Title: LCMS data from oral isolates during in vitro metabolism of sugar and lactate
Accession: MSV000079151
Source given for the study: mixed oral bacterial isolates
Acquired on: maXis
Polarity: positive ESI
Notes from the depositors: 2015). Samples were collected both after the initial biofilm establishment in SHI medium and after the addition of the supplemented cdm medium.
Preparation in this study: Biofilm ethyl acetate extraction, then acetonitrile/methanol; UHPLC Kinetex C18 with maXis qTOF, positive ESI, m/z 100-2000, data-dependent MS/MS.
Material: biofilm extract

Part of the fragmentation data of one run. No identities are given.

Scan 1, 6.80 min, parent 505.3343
- [505.333, 999]
- [267.114, 79]
- [503.211, 79]
- [274.079, 71]
- [113.111, 63]
- [237.127, 60]
- [333.144, 60]
- [499.723, 60]
- [225.106, 55]
- [136.082, 55]
- [214.986, 55]
- [429.281, 54]
- [178.044, 53]
- [371.117, 52]

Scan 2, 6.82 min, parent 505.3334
- [505.333, 999]
- [489.075, 119]
- [502.892, 76]
- [108.044, 71]
- [489.849, 70]
- [178.056, 68]
- [314.991, 68]
- [251.197, 66]
- [290.876, 66]
- [286.034, 62]
- [138.051, 61]
- [328.062, 61]
- [222.157, 59]
- [278.065, 59]

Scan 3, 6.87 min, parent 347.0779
- [347.077, 999]
- [148.034, 72]
- [223.073, 69]
- [298.067, 69]
- [308.003, 66]
- [167.022, 65]
- [282.061, 64]
- [144.084, 62]
- [287.122, 62]
- [313.019, 61]
- [98.060, 60]
- [336.940, 59]
- [285.151, 58]
- [293.183, 58]

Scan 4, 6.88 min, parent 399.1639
- [266.128, 999]
- [167.059, 290]
- [248.113, 225]
- [294.118, 220]
- [185.075, 215]
- [213.065, 153]
- [399.162, 126]
- [127.052, 120]
- [377.004, 109]
- [267.138, 107]
- [381.170, 104]
- [355.181, 101]
- [186.948, 100]
- [253.094, 98]

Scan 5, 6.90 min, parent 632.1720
- [632.173, 999]
- [573.164, 464]
- [574.169, 289]
- [575.142, 289]
- [604.165, 260]
- [617.185, 225]
- [559.137, 167]
- [563.083, 157]
- [603.168, 151]
- [630.194, 149]
- [495.780, 134]
- [545.211, 130]
- [616.192, 130]
- [289.106, 126]

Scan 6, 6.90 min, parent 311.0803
- [311.079, 999]
- [309.199, 243]
- [156.077, 177]
- [175.111, 160]
- [278.152, 155]
- [298.129, 151]
- [97.064, 134]
- [167.127, 125]
- [173.059, 125]
- [137.021, 120]
- [218.018, 120]
- [162.017, 114]
- [205.059, 110]
- [109.101, 107]

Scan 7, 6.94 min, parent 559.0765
- [156.011, 999]
- [108.044, 318]
- [311.014, 109]
- [157.014, 108]
- [447.688, 95]
- [312.017, 82]
- [92.052, 80]
- [329.029, 75]
- [209.023, 66]
- [52.900, 64]
- [112.989, 64]
- [183.086, 63]
- [287.354, 61]
- [234.112, 60]

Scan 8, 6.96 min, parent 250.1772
- [250.178, 999]
- [187.154, 103]
- [214.097, 103]
- [140.033, 97]
- [168.958, 97]
- [193.161, 95]
- [213.920, 95]
- [232.121, 93]
- [238.740, 90]
- [132.086, 88]
- [207.109, 88]
- [205.121, 86]
- [209.149, 86]
- [62.979, 85]

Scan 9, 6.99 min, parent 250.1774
- [250.177, 999]
- [199.062, 105]
- [233.201, 105]
- [105.071, 96]
- [248.253, 95]
- [141.098, 93]
- [241.120, 93]
- [152.950, 92]
- [167.051, 85]
- [233.128, 82]
- [195.099, 77]
- [149.146, 75]
- [159.118, 75]
- [207.067, 71]

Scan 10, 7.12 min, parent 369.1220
- [337.094, 999]
- [166.060, 326]
- [180.076, 263]
- [338.096, 175]
- [182.092, 174]
- [156.009, 123]
- [134.032, 109]
- [193.036, 94]
- [369.121, 93]
- [165.050, 89]
- [205.124, 87]
- [185.071, 86]
- [171.093, 82]
- [349.059, 81]

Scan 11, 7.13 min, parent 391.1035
- [359.076, 999]
- [188.045, 152]
- [149.026, 151]
- [196.050, 130]
- [360.081, 128]
- [312.147, 125]
- [361.076, 125]
- [249.163, 117]
- [373.269, 112]
- [230.998, 111]
- [391.107, 106]
- [150.053, 104]
- [340.088, 104]
- [247.061, 101]

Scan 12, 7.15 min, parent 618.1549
- [618.160, 999]
- [616.175, 862]
- [559.140, 446]
- [557.157, 338]
- [477.982, 220]
- [560.149, 198]
- [391.103, 171]
- [558.160, 153]
- [540.006, 146]
- [561.146, 139]
- [178.083, 137]
- [197.084, 137]
- [331.951, 135]
- [393.967, 131]

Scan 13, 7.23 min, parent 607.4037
- [607.403, 999]
- [300.685, 156]
- [418.912, 147]
- [133.089, 131]
- [517.178, 131]
- [280.147, 123]
- [413.267, 122]
- [399.148, 120]
- [586.117, 120]
- [329.165, 118]
- [595.743, 118]
- [390.128, 116]
- [123.079, 114]
- [329.938, 114]

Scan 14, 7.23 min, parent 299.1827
- [299.182, 999]
- [265.253, 111]
- [283.170, 108]
- [202.092, 89]
- [199.096, 69]
- [266.266, 66]
- [201.953, 60]
- [209.035, 59]
- [221.103, 59]
- [297.119, 57]
- [297.172, 57]
- [133.101, 54]
- [95.085, 53]
- [242.939, 53]

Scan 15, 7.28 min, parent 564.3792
- [564.381, 999]
- [245.080, 49]
- [261.130, 45]
- [297.070, 45]
- [525.034, 44]
- [264.143, 44]
- [562.145, 44]
- [132.050, 41]
- [535.958, 41]
- [145.035, 39]
- [296.159, 38]
- [372.905, 37]
- [196.095, 35]
- [251.175, 35]

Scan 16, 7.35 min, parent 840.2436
- [618.155, 999]
- [616.173, 262]
- [619.162, 258]
- [620.163, 185]
- [245.076, 142]
- [617.178, 126]
- [551.626, 85]
- [636.174, 80]
- [618.255, 76]
- [513.995, 71]
- [709.182, 69]
- [837.206, 65]
- [619.226, 64]
- [212.066, 63]

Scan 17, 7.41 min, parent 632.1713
- [632.168, 999]
- [573.161, 780]
- [575.172, 243]
- [413.268, 176]
- [574.164, 161]
- [616.183, 150]
- [531.154, 143]
- [603.168, 143]
- [576.171, 135]
- [514.149, 133]
- [552.046, 133]
- [245.090, 119]
- [70.063, 112]
- [255.144, 112]

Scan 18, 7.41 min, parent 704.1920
- [632.167, 999]
- [617.178, 457]
- [704.194, 413]
- [633.167, 335]
- [573.154, 227]
- [631.162, 204]
- [616.171, 202]
- [634.185, 198]
- [618.178, 184]
- [681.167, 177]
- [552.181, 175]
- [143.164, 165]
- [161.097, 165]
- [674.119, 161]

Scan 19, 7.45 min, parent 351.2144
- [351.213, 999]
- [251.071, 145]
- [92.060, 121]
- [190.125, 116]
- [200.096, 114]
- [202.106, 103]
- [204.012, 102]
- [298.064, 98]
- [303.127, 98]
- [109.099, 95]
- [317.090, 95]
- [195.063, 94]
- [305.103, 94]
- [137.054, 92]

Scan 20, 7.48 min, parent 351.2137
- [351.215, 999]
- [205.150, 153]
- [207.067, 153]
- [248.144, 153]
- [159.115, 143]
- [251.087, 143]
- [171.971, 141]
- [160.120, 138]
- [224.149, 134]
- [307.054, 134]
- [332.082, 134]
- [242.103, 128]
- [251.159, 128]
- [105.083, 126]

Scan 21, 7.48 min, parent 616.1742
- [616.175, 999]
- [559.138, 829]
- [557.158, 637]
- [558.160, 308]
- [429.208, 186]
- [560.139, 186]
- [555.165, 155]
- [393.232, 149]
- [613.358, 145]
- [285.131, 139]
- [541.148, 137]
- [263.113, 130]
- [423.043, 126]
- [199.087, 122]

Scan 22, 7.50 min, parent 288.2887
- [288.289, 999]
- [243.056, 184]
- [106.090, 171]
- [179.023, 157]
- [192.084, 157]
- [228.083, 147]
- [202.021, 140]
- [212.007, 128]
- [215.076, 124]
- [199.784, 120]
- [113.058, 118]
- [226.210, 118]
- [271.122, 118]
- [246.990, 114]

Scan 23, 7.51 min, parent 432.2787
- [432.274, 999]
- [413.270, 780]
- [430.266, 651]
- [335.201, 576]
- [351.222, 560]
- [348.888, 553]
- [136.062, 530]
- [245.077, 515]
- [306.709, 515]
- [414.273, 507]
- [209.161, 500]
- [305.148, 470]
- [364.077, 470]
- [218.075, 447]

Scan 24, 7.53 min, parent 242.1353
- [128.062, 999]
- [159.050, 902]
- [216.867, 818]
- [98.058, 794]
- [177.050, 794]
- [120.078, 770]
- [145.097, 770]
- [198.140, 770]
- [198.222, 758]
- [147.113, 710]
- [169.105, 710]
- [139.030, 674]
- [190.166, 662]
- [198.001, 662]

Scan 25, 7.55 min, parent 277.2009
- [171.137, 999]
- [204.046, 219]
- [124.085, 195]
- [156.007, 168]
- [172.141, 108]
- [213.113, 95]
- [232.133, 72]
- [134.102, 68]
- [172.018, 64]
- [108.042, 63]
- [128.116, 63]
- [205.101, 63]
- [93.050, 62]
- [198.001, 60]

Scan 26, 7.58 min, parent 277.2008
- [171.138, 999]
- [204.044, 126]
- [149.017, 125]
- [172.142, 125]
- [124.086, 121]
- [171.174, 119]
- [220.084, 94]
- [164.986, 89]
- [252.121, 89]
- [155.079, 86]
- [158.074, 86]
- [257.251, 86]
- [125.096, 85]
- [272.183, 82]

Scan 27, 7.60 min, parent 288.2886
- [288.288, 999]
- [245.079, 165]
- [206.028, 116]
- [113.060, 114]
- [234.164, 112]
- [270.062, 112]
- [179.021, 111]
- [245.103, 111]
- [253.101, 109]
- [266.198, 106]
- [105.071, 101]
- [188.064, 99]
- [239.050, 98]
- [269.216, 96]

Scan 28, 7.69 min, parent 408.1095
- [408.109, 999]
- [266.125, 125]
- [185.066, 96]
- [294.126, 92]
- [251.096, 66]
- [124.082, 62]
- [201.942, 60]
- [248.122, 58]
- [355.193, 54]
- [151.111, 52]
- [355.259, 51]
- [275.113, 51]
- [308.114, 51]
- [390.996, 51]

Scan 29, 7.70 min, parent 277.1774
- [277.175, 999]
- [124.087, 312]
- [156.008, 247]
- [122.068, 240]
- [204.046, 234]
- [171.137, 194]
- [190.126, 158]
- [199.812, 145]
- [189.120, 122]
- [161.098, 120]
- [172.036, 118]
- [157.076, 114]
- [165.129, 114]
- [105.073, 111]

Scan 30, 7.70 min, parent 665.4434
- [665.445, 999]
- [408.115, 228]
- [603.170, 164]
- [456.004, 145]
- [509.166, 134]
- [177.055, 133]
- [321.210, 130]
- [280.184, 119]
- [405.215, 115]
- [233.179, 111]
- [617.156, 111]
- [314.945, 107]
- [422.242, 107]
- [108.067, 106]

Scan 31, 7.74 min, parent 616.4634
- [616.463, 999]
- [599.437, 572]
- [175.132, 524]
- [233.175, 405]
- [117.092, 282]
- [557.162, 256]
- [600.440, 218]
- [558.162, 196]
- [291.215, 175]
- [349.257, 125]
- [601.446, 106]
- [407.297, 97]
- [498.156, 97]
- [614.185, 94]

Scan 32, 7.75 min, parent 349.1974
- [349.198, 999]
- [193.102, 182]
- [327.053, 169]
- [290.964, 165]
- [190.040, 158]
- [277.219, 151]
- [344.916, 142]
- [211.158, 138]
- [211.028, 136]
- [227.183, 134]
- [313.089, 134]
- [303.189, 129]
- [170.019, 127]
- [347.174, 127]

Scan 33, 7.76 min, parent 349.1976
- [349.198, 999]
- [347.177, 201]
- [116.005, 168]
- [95.086, 163]
- [238.933, 163]
- [130.063, 159]
- [152.967, 151]
- [134.095, 147]
- [240.266, 135]
- [262.877, 133]
- [189.044, 130]
- [191.173, 130]
- [303.141, 130]
- [230.090, 118]

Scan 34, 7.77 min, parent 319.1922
- [319.193, 999]
- [161.135, 340]
- [263.283, 190]
- [133.099, 172]
- [317.141, 164]
- [170.138, 150]
- [154.073, 146]
- [151.107, 139]
- [163.072, 139]
- [175.150, 139]
- [303.186, 132]
- [316.174, 132]
- [191.080, 130]
- [317.112, 130]

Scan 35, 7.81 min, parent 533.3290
- [533.326, 999]
- [480.034, 178]
- [488.326, 142]
- [381.148, 138]
- [397.207, 138]
- [171.054, 136]
- [171.104, 127]
- [513.094, 125]
- [144.072, 123]
- [277.184, 123]
- [487.307, 121]
- [487.337, 119]
- [419.497, 117]
- [514.405, 115]

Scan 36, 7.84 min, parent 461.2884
- [293.102, 999]
- [245.080, 820]
- [461.286, 340]
- [239.160, 290]
- [130.065, 267]
- [240.164, 188]
- [107.085, 181]
- [149.020, 172]
- [436.876, 172]
- [230.938, 170]
- [124.976, 154]
- [261.146, 150]
- [303.189, 143]
- [413.060, 140]

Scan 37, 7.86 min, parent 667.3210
- [292.107, 999]
- [264.113, 702]
- [265.120, 335]
- [293.110, 265]
- [213.063, 222]
- [665.437, 220]
- [185.068, 125]
- [617.177, 117]
- [242.115, 114]
- [664.302, 111]
- [630.143, 109]
- [439.990, 108]
- [569.136, 108]
- [221.138, 106]

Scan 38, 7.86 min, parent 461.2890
- [245.078, 999]
- [293.102, 552]
- [240.164, 142]
- [294.108, 120]
- [461.291, 111]
- [246.076, 107]
- [211.106, 97]
- [131.008, 95]
- [239.159, 95]
- [410.060, 94]
- [162.053, 93]
- [220.220, 91]
- [207.107, 89]
- [126.003, 81]

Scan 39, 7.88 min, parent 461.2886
- [245.079, 999]
- [293.102, 654]
- [461.290, 292]
- [294.106, 268]
- [239.160, 242]
- [246.085, 208]
- [263.082, 191]
- [295.099, 157]
- [247.086, 130]
- [133.064, 125]
- [167.030, 125]
- [139.074, 120]
- [249.087, 116]
- [311.206, 116]

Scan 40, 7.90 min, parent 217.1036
- [217.104, 999]
- [169.155, 248]
- [199.118, 123]
- [170.169, 115]
- [165.086, 108]
- [195.116, 105]
- [186.130, 103]
- [129.126, 102]
- [198.902, 97]
- [207.110, 95]
- [137.133, 89]
- [144.089, 89]
- [133.107, 87]
- [177.082, 87]

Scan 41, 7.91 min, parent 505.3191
- [337.127, 999]
- [338.133, 451]
- [505.315, 281]
- [339.123, 217]
- [235.059, 153]
- [150.050, 130]
- [223.109, 124]
- [333.206, 124]
- [362.907, 124]
- [374.049, 122]
- [459.172, 120]
- [226.965, 118]
- [240.167, 116]
- [359.054, 116]

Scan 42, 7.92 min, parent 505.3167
- [337.131, 999]
- [338.133, 361]
- [505.312, 270]
- [239.155, 211]
- [367.130, 153]
- [246.088, 142]
- [275.162, 130]
- [485.853, 126]
- [227.084, 124]
- [411.188, 124]
- [171.057, 122]
- [335.125, 122]
- [279.104, 120]
- [293.207, 118]

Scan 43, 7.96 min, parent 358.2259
- [358.227, 999]
- [342.192, 351]
- [339.004, 166]
- [348.020, 166]
- [246.075, 152]
- [311.228, 145]
- [300.978, 135]
- [324.285, 135]
- [343.198, 133]
- [345.717, 131]
- [356.278, 131]
- [111.078, 125]
- [131.003, 125]
- [297.083, 125]

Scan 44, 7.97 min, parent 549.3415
- [381.155, 999]
- [549.341, 121]
- [382.156, 117]
- [343.159, 114]
- [363.154, 103]
- [297.206, 97]
- [219.074, 82]
- [133.084, 79]
- [156.073, 78]
- [299.104, 78]
- [471.077, 77]
- [213.136, 75]
- [304.194, 75]
- [331.179, 75]

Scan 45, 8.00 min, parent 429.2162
- [429.215, 999]
- [133.062, 278]
- [226.959, 221]
- [427.203, 215]
- [327.155, 180]
- [135.087, 173]
- [103.059, 158]
- [263.090, 147]
- [177.995, 140]
- [359.163, 140]
- [109.109, 138]
- [334.179, 134]
- [328.152, 129]
- [408.318, 129]

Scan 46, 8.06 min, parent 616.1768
- [616.179, 999]
- [557.164, 480]
- [558.167, 303]
- [614.182, 145]
- [498.155, 126]
- [556.160, 96]
- [555.155, 75]
- [559.155, 74]
- [429.219, 64]
- [560.141, 63]
- [505.276, 56]
- [280.098, 53]
- [497.140, 53]
- [306.062, 52]

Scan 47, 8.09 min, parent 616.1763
- [616.175, 999]
- [557.161, 796]
- [558.165, 321]
- [559.159, 144]
- [498.145, 120]
- [556.166, 105]
- [371.224, 87]
- [555.166, 71]
- [232.145, 67]
- [386.094, 66]
- [134.088, 65]
- [339.254, 63]
- [439.373, 61]
- [486.252, 61]

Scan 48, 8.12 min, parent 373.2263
- [373.225, 999]
- [337.211, 234]
- [205.049, 171]
- [168.095, 161]
- [355.211, 161]
- [332.205, 149]
- [245.081, 145]
- [206.056, 142]
- [160.075, 138]
- [201.163, 138]
- [338.207, 136]
- [174.050, 132]
- [111.042, 130]
- [255.068, 124]

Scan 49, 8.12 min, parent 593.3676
- [425.182, 999]
- [593.369, 664]
- [426.179, 269]
- [591.030, 168]
- [352.111, 163]
- [317.657, 148]
- [591.146, 139]
- [277.164, 132]
- [188.102, 130]
- [541.078, 130]
- [155.065, 128]
- [379.180, 126]
- [591.270, 126]
- [253.990, 123]

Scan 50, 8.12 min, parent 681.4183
- [679.461, 999]
- [513.235, 288]
- [681.425, 258]
- [512.216, 144]
- [427.158, 110]
- [593.154, 109]
- [219.077, 107]
- [171.070, 106]
- [325.173, 106]
- [515.241, 106]
- [557.247, 106]
- [678.141, 106]
- [337.125, 103]
- [657.184, 99]

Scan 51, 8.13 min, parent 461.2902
- [293.103, 999]
- [461.286, 582]
- [245.081, 266]
- [246.087, 247]
- [233.130, 160]
- [444.329, 158]
- [264.264, 156]
- [116.063, 153]
- [334.081, 141]
- [294.104, 136]
- [249.075, 119]
- [266.957, 119]
- [263.083, 115]
- [265.122, 115]

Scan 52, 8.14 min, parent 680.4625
- [680.466, 999]
- [513.232, 299]
- [514.232, 161]
- [383.847, 148]
- [359.185, 123]
- [415.261, 121]
- [120.013, 119]
- [551.192, 119]
- [664.174, 112]
- [341.218, 110]
- [518.258, 110]
- [305.075, 106]
- [315.973, 103]
- [416.949, 103]

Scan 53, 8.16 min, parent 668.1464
- [650.137, 999]
- [652.131, 396]
- [555.153, 346]
- [527.152, 292]
- [591.121, 268]
- [651.140, 227]
- [653.142, 181]
- [251.082, 171]
- [359.201, 165]
- [652.788, 146]
- [195.030, 142]
- [501.092, 138]
- [606.201, 138]
- [207.145, 130]

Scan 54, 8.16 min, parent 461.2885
- [293.102, 999]
- [245.081, 447]
- [461.292, 370]
- [375.661, 153]
- [335.165, 147]
- [345.070, 141]
- [292.091, 135]
- [402.144, 131]
- [271.098, 129]
- [322.983, 129]
- [243.122, 127]
- [306.239, 125]
- [131.001, 123]
- [194.153, 123]

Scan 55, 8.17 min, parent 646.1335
- [646.126, 999]
- [644.005, 876]
- [337.093, 748]
- [527.152, 719]
- [591.121, 576]
- [542.141, 551]
- [555.148, 482]
- [618.148, 458]
- [132.059, 389]
- [590.119, 384]
- [587.116, 379]
- [569.162, 369]
- [589.132, 350]
- [590.161, 340]

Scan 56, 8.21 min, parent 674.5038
- [616.175, 999]
- [674.503, 431]
- [617.179, 260]
- [557.164, 220]
- [175.131, 215]
- [657.476, 145]
- [117.090, 109]
- [291.214, 103]
- [233.173, 98]
- [658.491, 95]
- [558.160, 87]
- [407.305, 83]
- [349.259, 78]
- [657.546, 67]

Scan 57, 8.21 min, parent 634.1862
- [616.177, 999]
- [617.178, 415]
- [557.161, 312]
- [558.164, 171]
- [618.182, 141]
- [614.182, 59]
- [559.167, 58]
- [616.420, 51]
- [555.159, 42]
- [469.208, 38]
- [498.153, 37]
- [615.177, 37]
- [429.211, 35]
- [371.218, 34]

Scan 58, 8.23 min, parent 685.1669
- [656.168, 999]
- [657.171, 546]
- [521.140, 153]
- [658.180, 136]
- [539.148, 109]
- [522.143, 89]
- [638.159, 78]
- [579.141, 76]
- [612.182, 75]
- [540.148, 72]
- [594.171, 67]
- [681.461, 66]
- [654.171, 56]
- [498.150, 53]

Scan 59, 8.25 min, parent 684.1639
- [656.170, 999]
- [657.173, 311]
- [521.140, 154]
- [680.463, 82]
- [658.172, 72]
- [654.170, 70]
- [522.147, 66]
- [539.147, 52]
- [681.465, 46]
- [579.143, 42]
- [594.165, 41]
- [684.164, 41]
- [638.160, 34]
- [626.159, 27]

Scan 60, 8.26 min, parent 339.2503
- [337.235, 999]
- [339.250, 839]
- [263.958, 150]
- [263.005, 131]
- [145.100, 129]
- [259.120, 129]
- [138.150, 125]
- [199.969, 123]
- [143.029, 119]
- [245.007, 119]
- [229.111, 115]
- [235.129, 113]
- [326.085, 113]
- [330.382, 113]
